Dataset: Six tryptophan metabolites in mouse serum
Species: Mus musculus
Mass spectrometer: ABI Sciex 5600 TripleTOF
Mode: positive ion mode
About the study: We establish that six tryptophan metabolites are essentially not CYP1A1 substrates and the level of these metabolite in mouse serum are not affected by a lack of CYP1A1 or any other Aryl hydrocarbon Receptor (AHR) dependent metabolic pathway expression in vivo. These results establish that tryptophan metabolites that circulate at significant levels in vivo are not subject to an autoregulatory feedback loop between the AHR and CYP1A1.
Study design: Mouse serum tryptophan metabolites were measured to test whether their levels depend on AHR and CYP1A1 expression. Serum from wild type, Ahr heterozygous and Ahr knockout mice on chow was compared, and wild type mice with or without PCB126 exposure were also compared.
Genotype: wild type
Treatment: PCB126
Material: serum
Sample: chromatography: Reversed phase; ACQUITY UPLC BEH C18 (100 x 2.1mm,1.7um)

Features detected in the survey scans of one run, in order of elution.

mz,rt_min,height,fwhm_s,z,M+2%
653.4474,2.73,2.2e2,55,-,-
214.1141,2.73,2.0e2,19,-,-
204.0591,2.73,1.5e2,12,-,-
239.0998,2.77,1.1e3,14,-,-
343.1731,2.77,8.3e2,78,-,-
684.4604,2.77,6.5e2,12,-,-
286.1373,2.77,5.7e2,14,-,-
454.3079,2.77,4.7e2,17,-,-
374.2213,2.77,3.8e2,17,-,-
287.1461,2.77,3.7e2,21,-,-
335.1238,2.77,3.5e2,21,-,-
442.3383,2.77,3.3e2,17,-,-
124.9660,2.77,3.3e2,21,-,-
211.0960,2.77,3.2e2,33,-,-
487.2854,2.77,3.0e2,12,-,-
156.9660,2.77,2.7e2,17,-,-
592.3755,2.77,2.7e2,14,-,-
423.2592,2.77,2.5e2,14,-,-
216.1293,2.77,2.5e2,21,-,-
365.2188,2.77,1.7e2,17,-,-
98.9610,2.77,1.7e2,12,-,-
403.2316,2.81,2.3e2,17,-,-
291.9518,2.81,1.9e2,17,-,-
276.1212,2.85,2.7e2,12,-,-
237.0872,2.89,1.3e3,10,-,-
210.9282,2.89,3.2e2,33,-,-
258.1407,2.89,2.5e2,12,-,-
388.2386,2.89,2.0e2,17,-,-
212.0908,2.93,2.3e2,10,-,-
465.3059,2.93,2.3e2,67,-,-
149.0235,2.93,2.1e2,24,-,-
190.9334,2.93,1.9e2,10,-,-
426.3124,2.97,5.3e2,67,-,-
313.9069,2.97,2.2e2,19,-,-
107.0492,3.01,2.0e3,10,-,-
119.7071,3.01,1.7e3,10,-,-
467.3215,3.01,1.6e3,55,-,-
210.0492,3.01,1.5e3,10,-,-
771.5098,3.01,1.1e3,14,-,-
700.4937,3.01,1.1e3,21,-,-
655.4603,3.01,9.1e2,14,-,-
584.4074,3.01,8.1e2,24,-,-
503.3171,3.01,7.5e2,14,-,-
231.1609,3.01,5.1e2,19,-,-
503.2869,3.01,4.5e2,31,-,-
360.2059,3.01,4.2e2,17,-,-
253.1823,3.01,3.5e2,31,-,-
71.9290,3.01,2.9e2,273,-,-
225.0703,3.01,2.0e2,24,-,-
240.1020,3.05,2.0e3,12,-,-
657.4783,3.05,2.0e3,10,-,-
625.4138,3.05,1.5e3,12,1,-
255.1210,3.05,1.2e3,17,-,-
97.9684,3.05,1.2e3,38,-,-
186.9553,3.05,7.5e2,19,-,-
145.9304,3.05,6.6e2,12,-,-
117.9344,3.05,6.4e2,17,-,-
193.9261,3.05,6.1e2,38,-,-
150.0593,3.05,5.4e2,12,-,-
335.1290,3.05,5.3e2,19,-,-
185.9231,3.05,4.0e2,19,-,-
384.2956,3.05,2.9e2,26,-,-
136.9261,3.05,2.6e2,31,-,-
517.3017,3.09,1.2e3,14,-,-
629.4329,3.09,1.1e3,17,-,-
241.1047,3.09,1.0e3,12,-,-
561.3255,3.09,9.8e2,17,-,-
563.3766,3.09,8.8e2,64,-,-
131.9294,3.09,8.4e2,67,-,-
387.1999,3.09,8.2e2,17,-,-
329.1574,3.09,8.1e2,55,-,-
413.1230,3.09,7.9e2,17,-,-
728.4856,3.09,7.7e2,21,-,-
437.2738,3.09,6.6e2,21,-,-
143.9586,3.09,6.5e2,24,-,-
98.9846,3.09,6.1e2,12,-,-
182.9624,3.09,5.6e2,24,-,-
163.0758,3.09,5.4e2,17,-,-
579.4081,3.09,4.8e2,19,-,-
344.1768,3.09,4.8e2,19,-,-
159.9649,3.09,4.7e2,19,-,-
537.3663,3.09,4.6e2,19,-,-
67.0214,3.09,4.2e2,12,-,-
114.9705,3.09,4.0e2,19,-,-
139.9644,3.09,3.9e2,26,-,-
115.0750,3.09,3.1e2,19,-,-
234.9470,3.09,2.7e2,40,-,-
327.1423,3.09,2.3e2,36,-,-
741.5021,3.13,7.0e2,14,1,-
251.1853,3.13,6.9e2,211,-,-
157.0837,3.13,5.0e2,14,-,-
289.2011,3.13,3.6e2,43,-,-
275.1641,3.13,2.3e2,19,-,-
670.4434,3.17,6.7e2,17,-,-
221.0917,3.17,5.2e2,14,-,-
231.1333,3.17,4.7e2,10,-,-
385.2188,3.17,3.7e2,7,-,-
184.9852,3.17,2.4e2,31,-,-
102.0918,3.17,1.5e2,10,-,-
310.1292,3.21,1.4e3,12,-,-
657.4304,3.21,1.6e2,21,-,-
393.2492,3.25,9.1e1,14,-,-
385.1183,3.29,7.4e2,12,-,-
553.3223,3.29,2.0e2,12,-,-
56.9646,3.29,2.0e2,74,-,-
189.0432,3.33,1.9e3,10,-,-
169.0185,3.33,1.4e3,10,-,-
381.0791,3.33,1.3e3,7,1,-
199.0290,3.33,1.2e3,10,-,-
204.0090,3.33,9.7e2,10,-,-
240.0553,3.33,6.9e2,10,-,-
484.3538,3.33,6.7e2,76,-,-
658.4794,3.33,4.9e2,36,-,-
481.3015,3.33,4.1e2,19,-,-
423.2596,3.33,3.7e2,14,-,-
432.2661,3.33,3.5e2,12,-,-
640.4421,3.33,2.6e2,36,-,-
319.2131,3.33,2.4e2,38,-,-
671.4583,3.33,2.3e2,12,-,-
445.1209,3.33,2.2e2,17,-,-
115.9633,3.33,2.0e2,55,-,-
586.4216,3.33,1.8e2,19,-,-
145.9542,3.33,1.4e2,12,-,-
410.2814,3.37,4.9e2,29,-,-
697.4687,3.37,3.3e2,71,-,-
306.1030,3.37,2.7e2,12,-,-
302.1651,3.37,2.0e2,21,-,-
365.2532,3.37,1.4e2,26,-,-
233.9824,3.37,1.3e2,14,-,-
328.0854,3.41,3.9e2,14,-,-
229.1044,3.41,1.3e2,21,-,-
185.0798,3.45,9.2e2,21,-,-
225.0738,3.49,1.8e3,24,-,-
460.2600,3.49,1.6e2,19,-,-
644.4579,3.49,1.6e2,17,-,-
255.0594,3.53,8.3e2,17,-,-
468.3254,3.53,6.7e2,21,-,-
396.2607,3.53,6.4e2,17,-,-
700.4905,3.53,5.6e2,19,-,-
647.3942,3.53,4.9e2,12,-,-
316.1818,3.53,4.1e2,38,-,-
592.3711,3.53,3.6e2,21,-,-
687.4779,3.53,3.3e2,24,-,-
423.2936,3.53,3.2e2,33,-,-
299.1794,3.53,3.0e2,38,-,-
210.9288,3.53,2.9e2,21,-,-
583.3684,3.53,2.3e2,14,-,-
485.3584,3.53,2.3e2,19,-,-
155.0692,3.53,2.1e2,12,-,-
650.4165,3.53,2.0e2,38,-,-
201.0748,3.53,2.0e2,14,-,-
187.0711,3.53,1.8e2,21,-,-
83.9970,3.53,1.6e2,19,-,-
677.4098,3.53,1.5e2,12,-,-
217.1049,3.57,2.2e3,10,-,-
371.1002,3.57,3.9e2,21,-,-
393.2963,3.57,2.0e2,33,-,-
126.9651,3.57,1.9e2,26,-,-
357.1507,3.57,1.8e2,17,-,-
440.3216,3.57,1.6e2,21,-,-
177.9487,3.57,1.5e2,21,-,-
498.3614,3.61,2.3e2,19,-,-
131.9675,3.61,1.1e2,21,-,-
173.0800,3.64,5.4e2,12,-,-
684.4611,3.64,3.9e2,38,-,-
597.4213,3.64,3.7e2,88,-,-
663.4292,3.64,3.2e2,64,-,-
707.4562,3.64,2.8e2,24,-,-
633.3816,3.64,2.7e2,38,-,-
257.1001,3.64,2.0e2,38,-,-
130.1588,3.64,1.9e2,67,-,-
555.3737,3.64,1.8e2,36,-,-
149.0231,3.64,1.7e2,21,-,-
418.2513,3.68,5.6e2,17,-,-
463.3263,3.68,3.9e2,21,-,-
528.3734,3.68,3.9e2,31,-,-
637.4526,3.68,3.7e2,17,-,-
679.4603,3.68,3.6e2,17,-,-
639.3954,3.68,3.5e2,21,-,-
820.8759,3.68,3.5e2,19,-,-
448.2955,3.68,3.5e2,38,-,-
481.3364,3.68,3.3e2,38,-,-
330.1972,3.68,3.1e2,43,-,-
586.4154,3.68,2.6e2,21,-,-
388.2375,3.68,2.4e2,36,-,-
581.3567,3.68,2.3e2,17,-,-
355.1108,3.68,2.1e2,21,-,-
773.5646,3.68,2.0e2,21,-,-
101.0593,3.72,7.6e2,10,-,-
217.9877,3.72,7.6e2,10,-,-
412.2912,3.72,4.6e2,19,-,-
801.5596,3.72,4.5e2,10,-,-
423.2610,3.72,3.5e2,57,-,-
183.0632,3.72,3.3e2,69,-,-
279.0931,3.72,3.2e2,43,-,-
523.3540,3.72,3.0e2,17,-,-
208.9436,3.72,3.0e2,12,-,-
102.0911,3.72,2.9e2,21,-,-
655.4644,3.72,2.9e2,33,-,-
429.2469,3.72,2.6e2,17,-,-
402.2161,3.72,2.4e2,38,-,-
299.1134,3.72,2.2e2,36,-,-
324.2383,3.72,2.0e2,24,-,-
307.2106,3.72,1.9e2,24,-,-
59.0488,3.72,1.8e2,55,-,-
431.2271,3.72,1.3e2,19,-,-
214.1133,3.80,2.9e2,71,-,-
329.1940,3.84,2.0e3,147,-,-
445.2418,3.84,1.5e3,12,-,-
686.4786,3.84,1.5e3,12,-,-
542.3974,3.84,1.2e3,12,-,-
157.0818,3.84,1.1e3,29,-,-
503.3162,3.84,1.0e3,12,-,-
621.4193,3.84,1.0e3,12,-,-
575.3427,3.84,9.2e2,12,1,-
605.3881,3.84,8.9e2,19,-,-
221.0921,3.84,7.8e2,17,-,-
459.2561,3.84,7.4e2,31,-,-
247.1292,3.84,6.6e2,10,-,-
335.1266,3.84,6.3e2,71,-,-
369.1970,3.84,5.5e2,21,-,-
553.3253,3.84,5.4e2,12,-,-
155.0681,3.84,5.2e2,14,-,-
302.1659,3.84,5.0e2,17,-,-
539.3807,3.84,4.9e2,33,-,-
405.2849,3.84,4.6e2,26,-,-
195.1011,3.84,3.7e2,17,-,-
56.0118,3.84,3.7e2,21,-,-
568.3770,3.84,3.5e2,36,-,-
727.4439,3.84,3.1e2,19,-,-
125.9858,3.84,3.0e2,147,-,-
239.0885,3.84,3.0e2,36,-,-
643.4509,3.84,2.9e2,24,-,-
373.2201,3.88,2.0e3,116,-,-
137.0577,3.88,1.4e3,19,-,-
539.3463,3.88,1.4e3,10,-,-
401.2150,3.88,1.2e3,48,-,-
509.3329,3.88,9.9e2,14,-,-
96.9607,3.88,9.0e2,238,-,-
269.1362,3.88,9.0e2,21,-,-
470.3310,3.88,7.9e2,12,-,-
715.5180,3.88,7.8e2,12,-,-
672.4474,3.88,5.7e2,14,-,-
352.2405,3.88,5.5e2,31,-,-
619.3671,3.88,5.4e2,24,-,-
598.3876,3.88,5.4e2,14,-,-
72.9369,3.88,5.3e2,247,-,-
531.3123,3.88,5.0e2,26,-,-
279.1801,3.88,4.9e2,33,-,-
187.9225,3.88,4.1e2,12,-,-
61.0066,3.88,3.4e2,21,-,-
287.1468,3.92,5.5e2,45,-,-
358.1930,3.92,4.3e2,36,-,-
415.2293,3.92,4.2e2,102,-,-
275.1620,3.92,3.0e2,48,-,-
473.2727,3.92,2.9e2,33,-,-
216.1280,3.92,2.7e2,59,-,-
184.9856,3.92,2.0e2,24,-,-
327.1429,3.92,2.0e2,31,-,-
89.9395,3.96,4.1e2,223,-,-
168.0629,4.00,2.1e3,7,-,-
324.2382,4.00,1.5e2,14,-,-
193.9265,4.04,1.7e2,17,-,-
304.1511,4.08,1.1e3,12,-,-
485.3561,4.08,9.2e2,10,-,-
728.4874,4.08,4.2e2,36,-,-
539.3779,4.08,3.3e2,12,-,-
412.2930,4.08,3.1e2,12,-,-
126.9642,4.08,2.3e2,29,-,-
545.3279,4.08,1.9e2,26,-,-
440.3217,4.08,1.8e2,12,-,-
371.1043,4.08,1.7e2,17,-,-
229.1038,4.08,1.7e2,14,-,-
234.9453,4.08,1.3e2,19,-,-
224.0914,4.12,7.1e2,7,-,-
279.0952,4.12,5.7e2,12,-,-
649.4103,4.12,4.4e2,33,-,-
484.1183,4.12,4.3e2,12,-,-
540.3482,4.12,4.1e2,12,-,-
410.2813,4.12,4.1e2,59,-,-
785.5251,4.12,3.7e2,21,-,-
194.1179,4.12,3.1e2,48,-,-
446.2813,4.12,2.8e2,71,-,-
498.3295,4.12,2.5e2,12,-,-
115.9631,4.12,2.4e2,21,-,-
393.2952,4.12,2.2e2,14,-,-
257.1007,4.12,2.2e2,17,-,-
388.2392,4.12,2.1e2,17,-,-
231.1600,4.12,1.9e2,24,-,-
190.9334,4.12,1.9e2,24,-,-
498.3641,4.12,1.7e2,14,-,-
239.0897,4.20,2.0e3,10,-,-
199.0946,4.20,1.7e3,17,-,-
556.3717,4.20,2.5e2,17,-,-
295.0898,4.20,2.5e2,29,-,-
241.0597,4.24,1.1e3,12,-,-
286.1375,4.24,3.8e2,17,-,-
744.5167,4.24,3.7e2,55,-,-
289.1252,4.24,3.1e2,17,-,-
518.3061,4.24,2.9e2,19,-,-
820.8735,4.24,2.3e2,33,2,-
613.4128,4.24,1.9e2,19,-,-
799.5409,4.24,1.6e2,19,-,-
429.2481,4.28,5.4e2,17,-,-
523.3419,4.28,3.3e2,36,-,-
510.3372,4.28,3.2e2,21,-,-
181.0835,4.28,2.4e2,36,-,-
161.0956,4.28,1.8e2,26,-,-
376.1711,4.28,1.8e2,12,-,-
190.0497,4.32,1.6e3,12,-,-
677.4075,4.32,5.0e2,19,-,-
503.2832,4.32,4.5e2,38,-,-
496.3283,4.32,4.5e2,26,-,-
555.3669,4.32,4.2e2,29,-,-
393.2988,4.32,3.9e2,24,-,-
330.1970,4.32,3.4e2,88,-,-
571.3929,4.32,3.3e2,33,-,-
564.3809,4.32,3.1e2,21,-,-
490.3073,4.32,2.8e2,74,-,-
656.4597,4.32,2.3e2,19,-,-
314.1648,4.32,2.3e2,24,-,-
691.4227,4.32,2.3e2,38,-,-
424.2900,4.32,1.6e2,29,-,-
319.2125,4.32,1.6e2,43,-,-
198.0842,4.32,1.6e2,21,-,-
283.1274,4.36,2.0e3,14,-,-
592.3753,4.36,2.7e2,26,-,-
556.4021,4.36,1.5e2,17,-,-
455.3074,4.36,1.3e2,38,-,-
151.0754,4.40,2.1e3,7,-,-
359.1299,4.40,1.8e3,7,-,-
123.0801,4.40,1.8e3,10,1,-
258.0188,4.40,1.7e3,7,-,-
187.0962,4.40,1.1e3,17,-,-
182.0794,4.40,1.1e3,17,-,-
338.1341,4.40,4.2e2,17,-,-
269.1018,4.40,3.0e2,19,-,-
344.1781,4.40,2.5e2,38,-,-
244.1240,4.40,2.5e2,33,-,-
558.4191,4.40,2.4e2,31,-,-
476.2906,4.40,2.1e2,21,-,-
184.9858,4.40,1.7e2,62,-,-
357.1885,4.44,6.9e2,107,-,-
140.0679,4.44,6.5e2,52,-,-
249.0703,4.44,5.7e2,10,-,-
114.0914,4.44,4.3e2,17,-,-
384.2948,4.44,3.8e2,14,-,-
382.2807,4.44,3.0e2,31,-,-
579.4109,4.44,2.9e2,67,-,-
373.1852,4.44,2.7e2,57,-,-
742.5081,4.44,2.7e2,26,-,-
172.9769,4.44,2.4e2,24,-,-
59.0491,4.44,1.5e2,62,-,-
155.0704,4.48,1.5e3,10,-,-
141.0909,4.48,6.5e2,12,-,-
655.4636,4.48,5.0e2,17,-,-
658.4799,4.48,4.9e2,71,-,-
626.4176,4.48,4.1e2,33,-,-
423.2966,4.48,3.6e2,19,-,-
279.1808,4.48,3.6e2,12,-,-
396.2654,4.48,3.5e2,50,-,-
657.4336,4.48,2.9e2,19,-,-
598.4244,4.48,2.8e2,33,-,-
98.9613,4.48,2.3e2,100,-,-
245.0993,4.48,2.3e2,31,-,-
481.3361,4.48,2.0e2,48,-,-
650.4180,4.48,1.8e2,40,-,-
584.3719,4.48,1.8e2,12,-,-
173.0811,4.52,2.1e3,10,-,-
201.1094,4.52,4.6e2,7,-,-
644.4607,4.52,2.4e2,52,-,-
595.4036,4.52,2.1e2,69,-,-
772.5083,4.52,1.7e2,21,-,-
294.1962,4.60,2.7e2,14,-,-
371.1027,4.60,1.7e2,40,-,-
193.9257,4.60,1.5e2,19,-,-
431.2265,4.60,1.3e2,24,-,-
153.0910,4.63,3.3e2,10,-,-
286.1333,4.63,3.1e2,17,-,-
115.9638,4.63,2.1e2,26,-,-
229.1047,4.63,1.6e2,17,-,-
616.4615,4.63,1.4e2,19,-,-
145.9547,4.63,9.8e1,14,-,-
213.0732,4.67,1.7e3,10,-,-
232.9768,4.67,7.7e2,12,1,-
292.9919,4.67,7.3e2,10,-,-
185.0789,4.67,5.2e2,97,-,-
561.3597,4.67,5.0e2,10,-,-
347.2437,4.67,4.2e2,59,-,-
388.2397,4.67,3.9e2,62,-,-
801.5583,4.67,3.6e2,69,-,-
496.3344,4.67,3.3e2,24,-,-
758.5341,4.67,3.2e2,57,-,-
307.2120,4.67,2.6e2,12,-,-
190.9330,4.67,2.3e2,69,-,-
540.3767,4.67,2.3e2,33,-,-
589.3569,4.67,2.3e2,43,-,-
669.4066,4.67,2.2e2,48,-,-
299.1127,4.67,2.2e2,19,-,-
256.1232,4.67,2.1e2,14,-,-
